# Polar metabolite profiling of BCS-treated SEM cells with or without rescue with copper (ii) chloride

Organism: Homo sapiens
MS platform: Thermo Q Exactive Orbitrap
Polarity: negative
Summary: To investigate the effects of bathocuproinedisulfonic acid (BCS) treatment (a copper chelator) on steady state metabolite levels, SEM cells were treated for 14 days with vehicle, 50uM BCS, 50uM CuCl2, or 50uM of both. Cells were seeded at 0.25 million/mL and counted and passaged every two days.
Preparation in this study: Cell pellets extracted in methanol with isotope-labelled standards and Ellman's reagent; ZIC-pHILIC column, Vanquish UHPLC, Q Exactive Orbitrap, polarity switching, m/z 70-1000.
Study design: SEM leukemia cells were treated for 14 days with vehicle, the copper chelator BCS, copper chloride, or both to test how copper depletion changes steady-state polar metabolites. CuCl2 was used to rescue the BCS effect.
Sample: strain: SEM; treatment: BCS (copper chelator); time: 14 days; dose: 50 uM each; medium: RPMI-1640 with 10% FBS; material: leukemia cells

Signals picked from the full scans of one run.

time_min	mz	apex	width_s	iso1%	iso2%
1.95	682.017	2.6e5	3	-	-
1.95	285.207	1.3e5	7	-	-
1.96	349.978	1.2e6	10	-	-
1.96	313.181	8.3e5	10	-	-
1.96	237.482	2.9e5	5	-	-
1.96	499.100	2.9e5	8	-	-
1.96	402.021	2.8e5	6	-	-
1.96	227.165	2.4e5	3	-	-
1.96	181.054	1.8e5	6	-	-
1.96	610.340	1.5e5	6	-	-
1.96	349.166	1.4e5	9	-	-
1.96	305.176	1.4e5	11	-	-
1.96	241.072	1.2e5	3	-	-
1.96	282.252	1.1e5	7	-	-
1.96	253.217	1.0e5	3	-	-
1.98	248.973	2.5e5	14	-	-
1.98	240.034	2.4e5	7	-	-
1.98	664.421	1.5e5	6	-	-
1.98	185.155	1.0e6	10	-	-
1.98	350.985	1.0e6	10	11	-
1.98	211.134	3.3e5	10	-	-
1.98	861.620	2.1e5	10	53	-
1.98	279.160	2.1e5	12	-	-
1.98	551.192	1.9e5	10	-	-
1.98	723.520	1.8e5	12	-	-
1.98	807.565	1.8e5	6	-	-
1.98	894.591	1.7e5	13	-	-
1.98	319.192	1.4e5	8	-	-
1.98	353.198	1.4e5	7	-	-
1.98	239.165	1.4e5	6	-	-
1.98	553.275	1.4e5	4	-	-
1.98	281.176	1.2e5	8	-	-
1.98	356.081	1.1e5	4	-	-
2.00	253.144	3.1e5	8	-	-
2.00	632.323	2.8e5	8	-	-
2.00	521.182	1.7e5	8	-	-
2.00	526.293	1.4e5	9	-	-
2.00	317.176	1.4e5	11	-	-
2.01	763.567	1.7e6	15	52	14
2.01	226.181	9.9e5	10	19	-
2.01	376.973	5.5e5	10	-	-
2.01	332.984	5.3e5	9	18	26
2.01	355.119	4.1e5	12	-	-
2.01	347.187	3.8e5	19	21	-
2.01	832.576	2.5e5	12	-	-
2.01	213.150	2.5e5	13	-	-
2.01	325.202	1.8e5	11	-	-
2.01	293.140	1.6e5	15	-	-
2.01	225.150	1.4e5	20	-	-
2.01	288.994	1.3e5	6	-	-
2.01	237.150	1.3e5	9	-	-
2.01	500.104	1.2e5	4	-	-
2.01	194.989	1.1e5	6	-	-
2.01	291.197	9.8e4	4	-	-
2.03	364.989	8.8e5	4	-	-
2.03	357.135	5.2e5	17	-	-
2.03	515.991	2.0e5	9	-	-
2.03	337.202	1.8e5	13	-	-
2.03	345.171	1.7e5	13	-	-
2.03	303.160	1.7e5	8	-	-
2.03	395.020	1.5e5	10	-	-
2.03	263.165	1.3e5	10	-	-
2.03	646.617	1.1e5	16	-	-
2.03	477.080	9.7e4	10	-	-
2.03	354.962	1.3e6	9	16	37
2.03	500.278	9.3e5	9	29	-
2.03	591.944	7.8e5	10	-	-
2.03	498.289	5.0e5	9	26	-
2.03	262.064	4.4e5	7	-	-
2.03	860.617	3.7e5	15	-	-
2.03	253.181	3.1e5	8	-	-
2.03	155.108	3.0e5	21	-	-
2.03	327.218	3.0e5	14	-	-
2.03	199.134	2.9e5	15	-	-
2.03	478.294	2.0e5	8	-	-
2.03	363.182	1.9e5	18	-	-
2.03	480.309	1.8e5	10	-	-
2.03	524.277	1.8e5	8	-	-
2.03	355.249	1.8e5	8	-	-
2.03	270.207	1.8e5	7	-	-
2.03	306.994	1.8e5	6	-	-
2.03	299.165	1.8e5	9	-	-
2.03	295.155	1.8e5	10	-	-
2.03	313.145	1.7e5	7	-	-
2.03	183.139	1.5e5	7	-	-
2.03	323.150	1.5e5	13	-	-
2.03	264.061	1.4e5	7	-	-
2.03	485.084	1.3e5	7	-	-
2.03	380.977	1.3e5	7	-	-
2.03	337.166	1.1e5	7	-	-
2.03	305.140	1.1e5	19	-	-
2.05	386.934	1.2e5	6	-	-
2.05	593.943	1.2e5	10	-	-
2.06	212.012	2.0e6	9	8	33
2.06	315.197	1.7e6	11	22	-
2.06	201.113	4.4e5	22	-	-
2.06	745.561	4.2e5	28	-	-
2.06	371.114	3.4e5	8	25	-
2.06	221.082	2.6e5	6	-	-
2.06	555.225	2.5e5	9	31	-
2.06	169.123	2.1e5	19	-	-
2.06	301.012	1.9e5	10	-	-
2.06	358.138	1.6e5	12	-	-
2.06	247.055	1.3e5	6	-	-
2.06	283.155	1.0e5	13	-	-
2.06	435.252	1.0e5	10	-	-
2.06	267.124	9.7e4	12	-	-
2.08	584.358	5.0e5	10	30	6
2.08	303.948	2.1e5	8	-	-
2.08	592.947	1.9e5	11	-	-
2.08	316.040	1.1e5	7	-	-
2.08	279.045	1.0e6	7	11	-
2.08	323.035	6.5e5	6	13	-
2.08	81.046	5.9e5	109	-	-
2.08	482.254	4.8e5	16	60	-
2.08	173.118	4.3e5	12	-	-
2.08	177.092	4.0e5	12	-	-
2.08	149.010	3.9e5	7	-	-
2.08	317.212	3.4e5	15	-	-
2.08	153.092	3.4e5	10	-	-
2.08	575.950	3.2e5	10	-	-
2.08	166.040	2.9e5	9	-	-
2.08	569.204	2.2e5	10	34	-
2.08	349.238	1.4e5	9	-	-
2.08	272.050	1.3e5	7	-	-
2.08	604.326	1.0e5	10	-	-
2.08	263.129	1.0e5	12	-	-
2.08	131.035	9.6e4	6	-	-
2.10	333.207	7.3e5	14	22	-
2.10	329.234	5.7e5	9	24	-
2.10	582.343	3.1e5	9	27	-
2.10	471.069	2.3e5	10	34	-
2.10	362.958	2.1e5	9	-	-
2.11	344.027	1.1e6	7	13	10
2.11	329.176	9.4e5	8	24	-
2.11	329.140	3.9e5	8	27	-
2.11	163.113	3.5e5	98	-	-
2.11	553.207	2.7e5	9	-	-
2.11	318.968	2.6e5	9	-	-
2.11	155.071	2.2e5	25	-	-
2.11	185.987	1.6e5	7	-	-
2.11	242.052	1.6e5	7	-	-
2.11	215.997	1.4e5	7	-	-
2.11	179.071	1.3e5	7	-	-
2.11	249.077	1.2e5	12	-	-
2.11	557.241	1.2e5	9	38	-
2.11	139.076	1.2e5	15	-	-
2.11	463.065	1.1e5	14	-	-
2.11	200.174	1.1e5	9	-	-
2.11	746.564	1.0e5	13	-	-
2.11	255.124	1.0e5	15	-	-
2.13	556.328	3.9e5	9	32	-
2.13	225.113	1.5e5	18	-	-
2.13	527.007	1.4e5	12	-	-
2.13	229.959	3.7e5	15	-	-
2.13	141.092	3.5e5	21	-	-
2.13	214.018	3.0e5	7	-	-
2.13	170.986	2.7e5	7	-	-
2.13	168.984	2.6e5	9	-	-
2.13	127.113	2.5e5	7	-	-
2.13	214.181	1.6e5	6	-	-
2.13	227.129	1.4e5	22	-	-
2.13	209.046	1.4e5	10	-	-
2.13	795.562	1.3e5	15	-	-
2.13	273.150	1.1e5	15	-	-
2.13	513.177	1.0e5	9	-	-
2.15	268.028	1.9e5	7	-	-
2.15	465.019	1.7e5	7	-	-
2.15	378.023	1.3e5	9	-	-
2.15	307.112	1.2e5	7	-	-
2.16	197.996	1.2e6	10	10	30
2.16	224.039	4.6e5	7	-	-
2.16	185.118	3.7e5	21	-	-
2.16	154.006	3.0e5	7	-	-
2.16	289.145	2.3e5	11	-	-
2.16	136.040	1.8e5	16	-	-
2.16	497.181	1.6e5	8	23	-
2.16	272.062	1.5e5	6	-	-
2.16	389.126	1.2e5	12	-	-
2.16	225.992	1.2e5	6	-	-
2.16	315.161	1.1e5	15	-	-
2.16	252.067	9.9e4	7	-	-
2.18	393.981	1.6e6	7	12	-
2.18	302.061	2.7e5	9	-	-
2.18	289.932	2.0e5	9	-	-
2.18	489.025	1.0e5	7	-	-
2.18	335.041	1.0e5	6	-	-
2.18	195.030	1.4e6	7	11	-
2.18	361.166	8.7e5	7	18	-
2.18	346.051	6.1e5	9	16	-
2.18	571.220	4.1e5	11	36	-
2.18	321.001	2.1e5	9	-	-
2.18	197.009	1.6e5	6	-	-
2.18	183.005	1.6e5	9	-	-
2.18	187.007	1.6e5	7	-	-
2.18	116.928	1.5e5	16	-	-
2.18	197.118	1.5e5	19	-	-
2.18	257.140	1.1e5	9	-	-
2.18	356.173	1.1e5	7	-	-
2.18	147.030	1.1e5	9	-	-
